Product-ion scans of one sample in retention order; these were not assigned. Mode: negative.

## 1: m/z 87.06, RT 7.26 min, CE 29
m/z,Int.
86.71,1000
85.78,77

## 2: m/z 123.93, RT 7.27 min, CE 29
m/z,Int.
61.70,1000
79.52,660
123.84,526
105.78,67
104.97,30
96.87,16
121.08,14
104.01,13
107.79,13

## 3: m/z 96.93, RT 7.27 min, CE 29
m/z,Int.
96.70,1000
52.63,28

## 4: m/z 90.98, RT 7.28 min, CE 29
m/z,Int.
90.88,1000
90.25,185

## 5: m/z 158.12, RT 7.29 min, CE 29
m/z,Int.
158.00,1000
112.91,36
111.90,21
138.81,16
141.17,10
114.93,10
126.89,7
139.94,6
113.87,6
111.09,5

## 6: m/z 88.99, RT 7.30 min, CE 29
m/z,Int.
88.79,1000
87.78,81

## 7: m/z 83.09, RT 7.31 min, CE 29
m/z,Int.
82.71,1000

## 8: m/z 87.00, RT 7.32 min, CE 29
m/z,Int.
86.71,1000
85.87,88

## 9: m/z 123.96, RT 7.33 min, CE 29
m/z,Int.
61.77,1000
123.85,403
79.81,401
79.08,217
104.83,75
105.81,40
92.87,31
103.81,22
59.76,22
96.58,21
60.64,19

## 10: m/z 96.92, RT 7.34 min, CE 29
m/z,Int.
96.71,1000
52.72,48

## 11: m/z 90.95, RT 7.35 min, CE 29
m/z,Int.
90.68,1000

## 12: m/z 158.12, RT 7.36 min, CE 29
m/z,Int.
158.10,1000
139.07,23
111.99,21
113.09,12
96.88,7
110.95,7
129.95,5

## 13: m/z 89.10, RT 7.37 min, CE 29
m/z,Int.
88.78,1000
70.93,1

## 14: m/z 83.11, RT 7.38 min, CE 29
m/z,Int.
82.74,1000

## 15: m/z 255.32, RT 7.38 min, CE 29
m/z,Int.
255.25,1000
230.81,451
237.24,333
238.19,318
212.36,158
241.81,130
216.83,124
228.97,109
215.00,104
192.95,94
240.81,91
153.15,83
139.24,76
213.11,75
215.92,48
196.17,34
211.06,32
136.02,22
141.24,16

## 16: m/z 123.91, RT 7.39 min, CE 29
m/z,Int.
61.71,1000
79.66,769
124.00,700
78.62,99
104.91,71
105.95,69
103.96,43
92.98,40
59.75,18
107.95,14
85.88,14

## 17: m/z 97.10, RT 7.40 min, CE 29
m/z,Int.
52.71,1000

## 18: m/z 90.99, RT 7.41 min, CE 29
m/z,Int.
90.72,1000
70.91,1
59.99,1
72.89,1

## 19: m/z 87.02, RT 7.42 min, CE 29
m/z,Int.
86.85,1000
86.22,249

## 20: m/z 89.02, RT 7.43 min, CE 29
m/z,Int.
88.74,1000
71.01,1

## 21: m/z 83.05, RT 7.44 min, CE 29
m/z,Int.
82.74,1000

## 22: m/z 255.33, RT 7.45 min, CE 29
m/z,Int.
255.31,1000
237.47,421
241.99,268
212.89,249
238.28,149
220.24,114
242.81,91
231.01,90
211.11,86
229.95,85
245.34,78
232.38,53
227.21,50
234.15,45
247.46,40
158.17,38
207.75,37
233.07,32
224.79,27

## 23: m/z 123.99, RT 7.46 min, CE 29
m/z,Int.
61.76,1000
79.81,631
123.76,447
79.12,171
104.78,78
103.67,40
59.63,19
94.83,19
105.65,15
71.88,12
58.98,10

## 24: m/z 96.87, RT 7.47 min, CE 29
m/z,Int.
96.72,1000
52.65,35

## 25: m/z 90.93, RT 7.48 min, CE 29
m/z,Int.
90.69,1000
58.98,1
61.98,1

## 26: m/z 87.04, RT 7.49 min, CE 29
m/z,Int.
86.66,1000
85.85,72

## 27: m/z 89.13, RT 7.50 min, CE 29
m/z,Int.
88.80,1000

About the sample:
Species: Nicotiana tabacum
Method: LC-MS negative ion mode, Thermo LTQ
Material: leaf
Strain: White Burley
Study: M-CMV infected Nicotiana tabacum
